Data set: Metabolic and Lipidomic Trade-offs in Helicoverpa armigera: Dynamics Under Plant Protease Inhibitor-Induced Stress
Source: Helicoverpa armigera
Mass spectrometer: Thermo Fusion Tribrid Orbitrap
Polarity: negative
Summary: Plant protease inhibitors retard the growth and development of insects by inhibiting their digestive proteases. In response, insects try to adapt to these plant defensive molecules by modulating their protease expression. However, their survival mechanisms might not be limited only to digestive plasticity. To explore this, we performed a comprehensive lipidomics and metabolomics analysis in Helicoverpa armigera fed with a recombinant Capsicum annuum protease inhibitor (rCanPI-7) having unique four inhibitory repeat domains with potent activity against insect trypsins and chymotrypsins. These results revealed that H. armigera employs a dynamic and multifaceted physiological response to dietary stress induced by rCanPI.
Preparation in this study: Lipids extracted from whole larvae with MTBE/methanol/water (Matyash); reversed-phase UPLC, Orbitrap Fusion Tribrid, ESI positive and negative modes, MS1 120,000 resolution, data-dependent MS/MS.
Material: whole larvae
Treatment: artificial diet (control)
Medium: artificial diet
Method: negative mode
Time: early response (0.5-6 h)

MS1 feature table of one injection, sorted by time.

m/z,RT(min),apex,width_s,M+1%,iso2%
743.5106,8.53,1.0e4,11,-,-
723.5532,8.53,9.4e3,16,-,-
555.2138,8.53,9.2e3,14,-,-
351.2513,8.53,9.1e3,9,-,-
645.4850,8.56,3.0e4,18,53,-
947.4953,8.56,2.7e4,82,44,-
265.1478,8.56,2.6e4,16,-,-
659.5252,8.56,2.1e4,52,-,-
815.5022,8.56,1.9e4,34,57,-
834.5501,8.56,1.8e4,16,50,-
329.2695,8.56,1.3e4,20,-,-
420.2501,8.56,1.2e4,184,-,-
671.5002,8.56,1.2e4,11,-,-
829.4873,8.56,1.1e4,25,-,-
734.5213,8.56,9.9e3,16,-,-
951.4770,8.56,9.8e3,22,-,-
609.4738,8.59,3.2e4,43,-,-
447.3479,8.59,1.5e4,11,-,-
1199.8698,8.59,1.4e4,7,-,-
409.2049,8.59,1.2e4,11,-,-
776.5450,8.59,1.2e4,20,-,-
773.5308,8.62,6.0e4,30,63,-
879.5031,8.62,4.4e4,11,52,-
1000.6150,8.62,3.4e4,9,77,-
909.5051,8.62,2.7e4,29,-,-
1097.5791,8.62,2.5e4,14,70,-
977.4920,8.62,2.0e4,14,-,-
1055.6138,8.62,1.8e4,9,70,-
864.5974,8.62,1.7e4,20,60,-
1039.6277,8.62,1.6e4,9,-,-
309.2798,8.62,1.5e4,16,-,-
1019.5630,8.62,1.3e4,11,46,-
443.2291,8.62,9.2e3,9,-,-
730.5033,8.65,5.8e4,18,43,-
1075.5815,8.65,5.6e4,13,70,36
860.5661,8.65,3.9e4,20,54,-
691.4791,8.65,3.8e4,20,39,-
841.5179,8.65,3.6e4,16,52,-
521.9134,8.65,2.6e4,106,-,-
701.4732,8.65,2.5e4,16,-,-
657.4844,8.65,1.7e4,14,-,-
1043.5114,8.65,1.6e4,11,50,-
983.5864,8.65,1.5e4,11,58,-
506.2428,8.65,1.5e4,18,-,-
729.4906,8.65,1.3e4,23,-,-
1113.4658,8.65,1.2e4,18,-,-
579.4632,8.65,1.1e4,21,-,-
588.1701,8.65,1.0e4,16,-,-
816.5398,8.68,4.9e4,16,45,-
639.4630,8.68,1.8e4,13,-,-
831.4875,8.68,1.4e4,23,43,-
892.4932,8.68,1.3e4,23,53,-
837.4474,8.68,1.0e4,9,-,-
818.5557,8.71,8.5e4,20,46,-
809.4880,8.71,5.9e4,32,62,20
991.4771,8.71,1.7e4,13,-,-
886.5426,8.71,1.6e4,18,-,-
691.5033,8.74,3.3e4,16,42,-
912.5586,8.74,3.3e4,22,-,-
763.4986,8.74,3.1e4,29,54,-
777.4172,8.74,2.6e4,18,-,-
980.5454,8.74,2.5e4,18,48,-
563.4318,8.74,2.4e4,13,28,-
597.3924,8.74,2.0e4,14,-,-
727.4879,8.74,1.9e4,20,-,-
769.4598,8.74,1.2e4,14,-,-
1116.5180,8.74,1.0e4,14,-,-
565.4473,8.77,6.6e4,63,40,-
607.4217,8.77,4.6e4,16,42,-
728.4875,8.77,3.3e4,25,-,-
978.5297,8.77,3.1e4,16,52,-
1046.5168,8.77,1.6e4,18,61,-
439.3218,8.77,1.4e4,13,-,-
715.5372,8.77,1.3e4,18,-,-
1114.5038,8.77,1.3e4,18,-,-
825.5094,8.77,1.0e4,18,-,-
804.4819,8.77,9.7e3,23,-,-
910.5426,8.80,4.8e4,16,45,-
1048.5322,8.80,1.5e4,20,60,-
691.3108,8.80,1.2e4,11,-,-
725.8757,8.80,9.9e3,86,-,-
713.2928,8.80,9.8e3,13,-,-
960.4803,8.80,9.0e3,18,-,-
623.3236,8.83,3.3e4,16,39,-
613.3874,8.83,2.8e4,14,39,34
691.4043,8.83,1.5e4,13,-,-
913.5614,8.83,1.3e4,20,-,-
751.4877,8.86,1.8e4,16,70,-
819.4752,8.86,1.4e4,11,-,-
609.3915,8.86,1.2e4,27,-,-
539.3410,8.89,8.7e4,18,32,-
707.3986,8.89,8.3e4,16,39,11
656.4014,8.89,3.8e4,14,35,-
619.4215,8.89,3.2e4,16,45,-
806.4953,8.89,2.0e4,23,67,-
753.3886,8.89,1.9e4,13,-,-
780.4821,8.89,1.4e4,20,-,-
775.3847,8.89,1.2e4,13,-,-
1045.4791,8.89,1.2e4,16,-,-
661.3934,8.89,1.1e4,13,-,-
729.3806,8.89,9.3e3,13,-,-
782.4766,8.92,5.4e4,11,51,-
817.5840,8.92,1.1e4,14,-,-
870.5286,8.92,1.1e4,7,-,-
721.4929,8.95,3.7e4,14,47,34
811.4622,8.95,2.9e4,14,51,47
770.4946,8.95,1.2e4,13,-,-
633.4360,8.95,1.0e4,34,-,-
772.4289,8.95,9.7e3,29,-,-
957.4654,8.98,7.5e4,16,50,15
1025.4528,8.98,5.5e4,16,57,20
1093.4399,8.98,3.9e4,16,60,24
743.4746,8.98,3.8e4,16,59,-
569.4792,8.98,3.6e4,23,44,-
341.3058,8.98,3.4e4,22,25,-
1161.4274,8.98,3.4e4,16,57,-
879.4496,8.98,3.0e4,16,43,-
495.4053,8.98,2.1e4,18,-,-
1015.4245,8.98,2.0e4,14,42,-
603.4391,8.98,1.4e4,43,-,-
1083.4115,8.98,1.3e4,13,-,-
1151.3998,8.98,1.1e4,11,-,-
583.3643,8.98,9.3e3,11,-,-
874.4826,8.98,9.0e3,11,-,-
767.4869,9.01,4.3e4,18,48,-
703.4379,9.01,3.2e4,43,-,-
776.5446,9.01,2.2e4,14,44,-
660.4693,9.01,1.7e4,41,-,-
581.3517,9.01,1.5e4,27,-,-
948.4399,9.01,1.3e4,13,72,-
784.4754,9.01,1.2e4,38,-,-
963.5832,9.01,9.6e3,9,-,-
675.4837,9.01,9.2e3,18,-,-
797.4408,9.04,4.2e4,31,40,-
758.4766,9.04,3.7e4,13,41,-
629.4547,9.04,3.0e4,23,50,28
796.5136,9.04,2.5e4,13,43,-
733.5136,9.04,1.7e4,13,54,-
1001.6928,9.04,1.0e4,56,-,-
693.5423,9.04,1.0e4,13,-,-
729.4536,9.07,6.7e4,23,41,-
635.4506,9.07,6.5e4,43,39,-
865.4283,9.07,3.2e4,22,41,-
651.4365,9.07,1.5e4,22,67,-
535.4367,9.07,1.2e4,32,-,-
787.4125,9.07,1.0e4,22,-,-
855.3998,9.07,1.0e4,16,-,-
713.4766,9.07,1.0e4,22,-,-
846.5288,9.10,3.5e4,16,61,-
771.4252,9.10,2.2e4,43,-,-
933.4154,9.10,2.1e4,23,52,-
609.4851,9.10,2.0e4,22,35,-
864.5970,9.10,1.9e4,13,61,-
778.5028,9.10,1.7e4,13,-,-
704.4413,9.10,1.5e4,45,-,-
716.8403,9.10,1.4e4,63,-,-
1137.3777,9.10,1.2e4,27,-,-
1069.3901,9.10,1.1e4,34,56,-
907.4000,9.10,1.1e4,43,-,-
489.4159,9.10,1.1e4,9,-,-
517.3897,9.10,9.1e3,20,-,-
324.2364,9.10,9.1e3,9,-,-
646.8562,9.13,6.0e4,97,13,31
521.4209,9.13,4.8e4,22,-,-
714.8436,9.13,4.2e4,63,-,-
792.8599,9.13,3.8e4,65,-,-
654.4224,9.13,1.9e4,11,-,-
605.8875,9.13,1.6e4,41,-,-
850.8184,9.13,1.6e4,45,-,-
839.4128,9.13,1.3e4,41,-,-
520.3771,9.13,1.1e4,9,-,-
772.8022,9.13,1.0e4,52,-,-
753.4621,9.13,1.0e4,16,-,-
545.4212,9.13,9.7e3,11,-,-
523.4366,9.16,7.5e4,29,36,-
724.8724,9.16,6.6e4,97,-,-
627.4032,9.16,5.5e4,13,38,31
580.8652,9.16,3.0e4,102,-,-
589.9011,9.16,2.7e4,100,-,-
782.8310,9.16,2.6e4,61,-,-
705.4194,9.16,2.1e4,13,-,-
568.8400,9.16,2.0e4,102,-,-
537.9002,9.16,1.9e4,107,-,-
1001.4031,9.16,1.7e4,22,-,-
570.8367,9.16,1.5e4,63,-,-
522.9142,9.16,1.3e4,104,-,-
719.4249,9.16,1.1e4,23,-,-
589.4105,9.16,9.4e3,9,-,-
808.8338,9.16,9.4e3,23,-,-
802.4641,9.19,5.0e4,13,48,-
870.4514,9.19,3.1e4,13,-,-
938.4385,9.19,2.6e4,14,44,-
689.4241,9.19,1.8e4,14,-,-
1006.4254,9.19,1.2e4,11,75,-
434.8620,9.19,1.1e4,111,-,-
598.3827,9.19,1.1e4,9,-,-
523.0890,9.19,1.1e4,118,-,-
635.5006,9.22,6.2e4,27,39,-
647.5004,9.22,4.7e4,18,44,-
589.2971,9.22,3.4e4,16,27,36
